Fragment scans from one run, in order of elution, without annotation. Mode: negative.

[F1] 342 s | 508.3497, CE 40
mass|Height
61.987|100
70.043|8
184.800|8
301.781|13
315.246|9
347.778|9

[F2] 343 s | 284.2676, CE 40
mass|Height
64.950|4
112.975|4
284.268|100

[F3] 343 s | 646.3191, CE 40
mass|Height
61.987|9
63.961|9
75.015|7
105.996|27
150.993|8
176.081|9
301.785|14
339.327|100

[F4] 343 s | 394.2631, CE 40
mass|Height
61.987|100
70.419|12
114.523|11
127.692|11
182.386|11
215.924|12
301.780|18

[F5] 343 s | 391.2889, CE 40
mass|Height
59.013|100

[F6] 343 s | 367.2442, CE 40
mass|Height
58.704|51
92.603|52
103.320|50
202.988|71
203.421|61
301.802|100

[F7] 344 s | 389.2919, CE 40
mass|Height
54.366|19
59.013|100
64.203|21
84.918|19
86.172|22
174.589|24
215.404|28
301.780|61

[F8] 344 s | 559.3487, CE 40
mass|Height
68.994|100
115.143|75
301.797|94
361.032|79
497.272|100

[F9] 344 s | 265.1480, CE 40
mass|Height
55.063|5
96.959|100
125.058|5
142.000|6
179.131|5
265.148|92

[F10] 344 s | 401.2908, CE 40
mass|Height
83.796|73
152.334|77
154.376|74
236.642|78
301.791|100

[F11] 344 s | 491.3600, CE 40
mass|Height
56.984|27
197.966|29
301.803|100
311.044|35
419.003|35

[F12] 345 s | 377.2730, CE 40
mass|Height
54.906|44
95.101|46
110.876|45
175.947|46
301.783|100

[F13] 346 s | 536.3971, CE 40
mass|Height
61.987|100
86.034|34
135.896|43
169.087|45
172.873|39
226.921|45
280.259|39
298.260|38

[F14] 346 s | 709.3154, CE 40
mass|Height
61.987|100
86.092|11
135.122|13
288.294|23
301.790|28
370.868|13

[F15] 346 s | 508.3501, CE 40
mass|Height
59.013|27
61.987|100
181.858|18
212.222|20
301.776|32
301.808|26
310.917|20

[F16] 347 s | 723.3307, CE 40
mass|Height
57.360|8
61.987|100
301.789|29
339.315|11

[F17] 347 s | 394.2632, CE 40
mass|Height
54.307|14
61.987|100
241.671|15
344.832|17

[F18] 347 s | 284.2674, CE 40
mass|Height
55.006|4
60.008|5
74.879|4
150.915|5
234.762|5
239.192|5
284.268|100

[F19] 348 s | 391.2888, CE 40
mass|Height
59.013|100

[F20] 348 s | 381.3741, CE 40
mass|Height
250.019|12
301.791|56
381.375|100

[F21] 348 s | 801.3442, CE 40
mass|Height
61.987|100
70.411|6
74.171|6
76.695|7
86.158|6
150.752|7
192.784|8
301.783|15

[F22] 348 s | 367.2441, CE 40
mass|Height
59.013|18
169.121|21
301.796|100

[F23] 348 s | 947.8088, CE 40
mass|Height
232.932|10
301.796|21
473.401|100
563.279|12

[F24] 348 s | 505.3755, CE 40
mass|Height
59.013|100
60.053|5
301.774|6
301.808|9
445.353|9

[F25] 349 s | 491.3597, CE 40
mass|Height
76.204|12
81.237|14
82.919|12
106.201|15
183.265|16
301.789|100

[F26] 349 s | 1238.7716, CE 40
mass|Height
104.846|20
301.801|100
333.908|21
402.769|23
1055.071|23

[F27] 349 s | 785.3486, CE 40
mass|Height
61.987|100
238.771|18
264.776|22
301.807|64
475.063|19
590.736|18
714.451|18

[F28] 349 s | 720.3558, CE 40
mass|Height
53.913|25
59.013|100
77.003|21
82.929|20
83.955|23
88.926|24
108.046|25
204.933|22
301.783|99
325.006|28
392.012|23

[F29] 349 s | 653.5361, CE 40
mass|Height
59.013|100
249.871|23
301.805|33
337.153|23
512.379|26

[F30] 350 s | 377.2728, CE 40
mass|Height
58.074|73
58.089|61
215.860|85
301.766|100
325.852|76

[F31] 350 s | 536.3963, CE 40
mass|Height
55.019|5
58.946|5
61.987|100
65.019|7
95.926|6
242.994|8
301.778|27

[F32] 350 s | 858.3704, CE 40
mass|Height
61.987|21
70.028|20
109.856|22
301.803|35
423.421|100
706.611|29
748.404|63

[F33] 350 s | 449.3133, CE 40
mass|Height
70.240|76
92.774|61
98.503|68
301.784|100

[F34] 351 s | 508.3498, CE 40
mass|Height
61.987|100
96.907|20
132.925|20
301.791|54
480.044|26
506.715|21

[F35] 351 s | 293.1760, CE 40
mass|Height
71.013|14
96.959|26
136.088|28
146.038|8
192.116|33
193.159|49
205.123|9
220.147|49
221.154|100
236.105|87
249.185|18
274.881|12
286.105|7
293.178|55

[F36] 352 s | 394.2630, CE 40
mass|Height
61.987|100
136.916|15
301.779|14
329.034|14

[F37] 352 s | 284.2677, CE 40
mass|Height
64.415|4
69.840|4
77.951|4
248.452|5
276.753|5
284.268|100

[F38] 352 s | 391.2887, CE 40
mass|Height
59.013|100

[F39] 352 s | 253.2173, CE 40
mass|Height
212.268|1
253.217|100

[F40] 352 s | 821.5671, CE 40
mass|Height
61.987|100
184.148|7
297.080|8
301.792|15
402.985|8
406.862|9
539.768|10
633.217|8
703.465|9

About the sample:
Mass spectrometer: Thermo Q Exactive HF hybrid Orbitrap
Run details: run type: blank
Project: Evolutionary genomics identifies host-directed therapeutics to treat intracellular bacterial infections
